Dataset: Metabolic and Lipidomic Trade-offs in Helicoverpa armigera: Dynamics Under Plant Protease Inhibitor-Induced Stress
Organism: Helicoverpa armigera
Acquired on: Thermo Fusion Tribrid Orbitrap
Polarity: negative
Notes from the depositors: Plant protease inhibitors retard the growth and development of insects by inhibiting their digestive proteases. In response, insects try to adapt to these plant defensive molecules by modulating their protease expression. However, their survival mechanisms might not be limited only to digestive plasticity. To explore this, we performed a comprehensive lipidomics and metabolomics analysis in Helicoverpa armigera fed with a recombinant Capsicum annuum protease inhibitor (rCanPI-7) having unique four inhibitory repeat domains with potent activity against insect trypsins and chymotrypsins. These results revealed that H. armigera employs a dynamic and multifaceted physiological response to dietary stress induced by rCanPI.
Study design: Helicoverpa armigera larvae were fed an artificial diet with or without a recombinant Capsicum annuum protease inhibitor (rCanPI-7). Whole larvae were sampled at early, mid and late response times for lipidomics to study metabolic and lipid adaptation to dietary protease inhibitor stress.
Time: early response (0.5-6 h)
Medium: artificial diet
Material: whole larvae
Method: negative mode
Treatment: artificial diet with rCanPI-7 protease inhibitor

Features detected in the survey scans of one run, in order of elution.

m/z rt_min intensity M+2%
327.218 0.90 1.9e6 4
441.297 0.90 8.4e5 4
498.290 0.90 8.3e5 5
421.271 0.90 1.6e5 -
659.475 0.90 1.4e5 -
307.191 0.90 1.0e5 -
331.248 0.93 2.3e6 2
423.286 0.93 2.2e6 3
464.302 0.93 9.6e5 4
255.160 0.93 3.3e5 -
397.221 0.93 2.5e5 -
399.286 0.93 1.7e5 -
257.176 0.96 5.0e5 -
475.291 0.96 2.0e5 -
283.061 0.99 7.2e5 -
452.302 0.99 1.1e5 -
578.310 1.02 2.7e5 -
490.257 1.02 1.7e5 4
443.312 1.02 1.6e5 3
580.326 1.05 4.3e5 5
534.228 1.05 2.9e5 4
431.265 1.05 2.9e5 4
492.273 1.05 2.7e5 5
420.250 1.05 1.6e5 -
425.302 1.08 4.8e5 4
471.062 1.08 1.8e5 62
283.191 1.08 1.4e5 -
377.210 1.08 1.4e5 -
467.265 1.08 1.2e5 -
375.052 1.08 1.1e5 -
395.244 1.11 2.7e6 3
441.249 1.11 2.9e5 4
285.207 1.11 2.5e5 -
393.228 1.11 2.4e5 7
431.220 1.14 4.6e5 32
433.280 1.14 3.5e5 3
429.249 1.14 1.5e5 -
259.191 1.14 1.3e5 -
293.176 1.17 3.0e5 -
287.223 1.20 1.1e5 -
431.184 1.23 7.6e5 3
448.307 1.23 5.2e5 4
327.229 1.23 3.9e5 -
379.210 1.23 2.9e5 -
421.155 1.23 1.4e5 32
463.270 1.23 1.3e5 -
311.223 1.26 7.7e6 -
617.273 1.26 6.0e5 6
453.286 1.26 2.2e5 6
407.280 1.26 1.6e5 -
593.273 1.29 4.1e6 6
423.286 1.29 2.5e6 3
265.148 1.29 7.4e5 4
661.261 1.29 1.5e5 9
491.274 1.29 1.3e5 -
459.296 1.29 1.0e5 -
542.252 1.32 3.8e5 7
518.252 1.35 1.9e6 5
625.469 1.35 1.5e5 -
297.153 1.38 8.7e5 4
313.249 1.38 1.2e5 -
313.238 1.41 1.7e7 2
381.226 1.41 5.7e5 3
627.484 1.41 4.7e5 9
390.240 1.41 3.0e5 3
349.215 1.41 2.1e5 33
353.244 1.41 1.8e5 -
649.466 1.41 1.6e5 9
550.223 1.41 1.2e5 -
309.208 1.43 7.3e5 -
505.257 1.43 2.9e5 4
449.213 1.43 1.8e5 3
569.273 1.49 1.7e5 7
341.244 1.49 1.2e5 -
415.270 1.52 2.7e5 -
494.252 1.52 2.6e5 5
536.299 1.52 2.6e5 5
293.212 1.55 3.9e5 -
425.302 1.58 9.2e5 4
663.276 1.58 4.3e5 6
731.264 1.58 1.7e5 -
309.174 1.58 1.6e5 -
379.260 1.58 1.3e5 -
595.290 1.64 1.4e7 6
586.316 1.64 2.1e5 -
476.277 1.67 1.3e6 5
498.263 1.70 3.7e5 5
474.263 1.73 1.9e7 12
520.268 1.73 1.2e7 5
562.316 1.73 9.1e6 6
311.169 1.73 1.4e6 4
995.539 1.73 2.8e5 18
949.533 1.73 2.7e5 17
991.580 1.73 2.5e5 19
630.303 1.73 2.4e5 5
1070.559 1.73 1.6e5 17
1037.586 1.73 1.5e5 20
474.256 1.76 3.5e5 -
542.250 1.79 7.3e5 4
790.525 1.79 2.3e5 11
